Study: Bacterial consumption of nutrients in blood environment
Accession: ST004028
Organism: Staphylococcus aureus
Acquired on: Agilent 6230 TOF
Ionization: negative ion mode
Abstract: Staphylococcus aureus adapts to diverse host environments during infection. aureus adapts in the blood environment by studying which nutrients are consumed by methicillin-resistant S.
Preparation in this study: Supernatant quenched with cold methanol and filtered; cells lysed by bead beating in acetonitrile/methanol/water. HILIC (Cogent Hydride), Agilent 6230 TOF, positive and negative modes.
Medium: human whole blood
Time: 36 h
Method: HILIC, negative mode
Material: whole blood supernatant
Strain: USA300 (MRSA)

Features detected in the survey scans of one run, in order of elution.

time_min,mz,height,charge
15.76,498.840,6.9e3,-
15.77,524.830,7.1e3,-
15.79,111.876,1.1e4,-
15.79,388.886,9.8e3,1
15.79,252.936,8.3e3,-
15.79,195.936,7.5e3,-
15.79,98.965,7.0e3,-
15.81,284.938,1.2e4,-
15.81,522.838,7.7e3,-
15.81,436.876,7.1e3,-
15.82,352.920,8.0e3,-
15.84,1038.005,9.7e3,-
15.86,212.956,1.5e4,-
15.86,290.997,9.5e3,-
15.86,444.890,8.7e3,-
15.86,206.960,8.1e3,-
15.86,274.999,7.5e3,-
15.87,128.969,1.6e4,-
15.87,335.900,1.2e4,-
15.87,360.907,9.5e3,-
15.87,322.921,8.2e3,-
15.87,175.970,6.8e3,-
15.89,250.956,7.6e3,-
15.89,171.065,7.5e3,-
15.89,530.829,6.6e3,-
15.91,90.149,1.3e4,-
15.91,289.941,1.0e4,-
15.91,440.875,8.7e3,-
15.91,470.875,8.6e3,-
15.91,582.841,6.6e3,-
15.91,268.902,6.4e3,-
15.92,222.951,8.0e3,-
15.92,532.836,7.7e3,-
15.96,281.005,1.5e4,-
15.96,368.900,1.1e4,-
15.97,1021.669,1.2e4,-
15.97,336.918,7.0e3,-
15.97,237.951,6.6e3,-
15.99,368.899,1.1e4,-
15.99,354.914,8.2e3,-
15.99,234.918,7.8e3,-
15.99,538.820,6.8e3,-
15.99,446.874,6.6e3,-
16.00,362.889,1.6e4,-
16.00,284.940,1.2e4,-
16.05,275.002,7.9e3,-
16.05,532.842,7.9e3,-
16.07,444.883,9.8e3,-
16.07,476.856,6.5e3,-
16.07,359.914,6.3e3,-
16.09,274.946,1.9e4,-
16.10,217.019,1.0e4,-
16.10,276.925,6.3e3,-
16.12,335.911,1.2e4,-
16.12,454.862,8.9e3,-
16.12,268.901,6.4e3,-
16.14,544.834,6.8e3,-
16.15,211.953,1.3e4,-
16.17,386.883,6.3e3,-
16.19,222.952,8.7e3,-
16.20,310.919,2.7e4,-
16.20,212.958,1.5e4,-
16.20,90.147,1.3e4,-
16.20,1038.007,9.1e3,-
16.22,234.921,9.4e3,-
16.22,369.881,8.9e3,-
16.22,464.847,7.8e3,-
16.22,443.898,7.0e3,-
16.22,359.912,6.5e3,-
16.22,482.841,6.3e3,-
16.24,409.896,6.9e3,-
16.25,311.906,6.7e3,-
16.25,360.982,6.4e3,-
16.27,195.939,1.0e4,-
16.27,375.910,9.2e3,-
16.27,246.941,7.3e3,-
16.27,420.858,6.4e3,-
16.29,312.904,9.7e3,-
16.29,422.863,8.4e3,-
16.30,368.901,1.2e4,-
16.30,468.869,8.4e3,-
16.30,568.848,6.6e3,-
16.34,212.953,1.5e4,-
16.34,284.938,1.4e4,-
16.34,335.908,1.3e4,-
16.34,211.950,9.8e3,-
16.34,1038.017,8.0e3,-
16.34,500.853,7.0e3,-
16.37,582.852,9.6e3,-
16.37,275.000,9.3e3,-
16.37,568.856,8.4e3,-
16.37,190.933,7.7e3,-
16.39,252.931,9.7e3,-
16.40,222.952,8.4e3,-
16.40,319.900,6.4e3,-
16.42,378.915,2.2e4,-
16.42,111.879,1.2e4,-
16.42,306.931,7.9e3,-
16.42,311.902,7.7e3,-
16.42,340.915,7.1e3,-
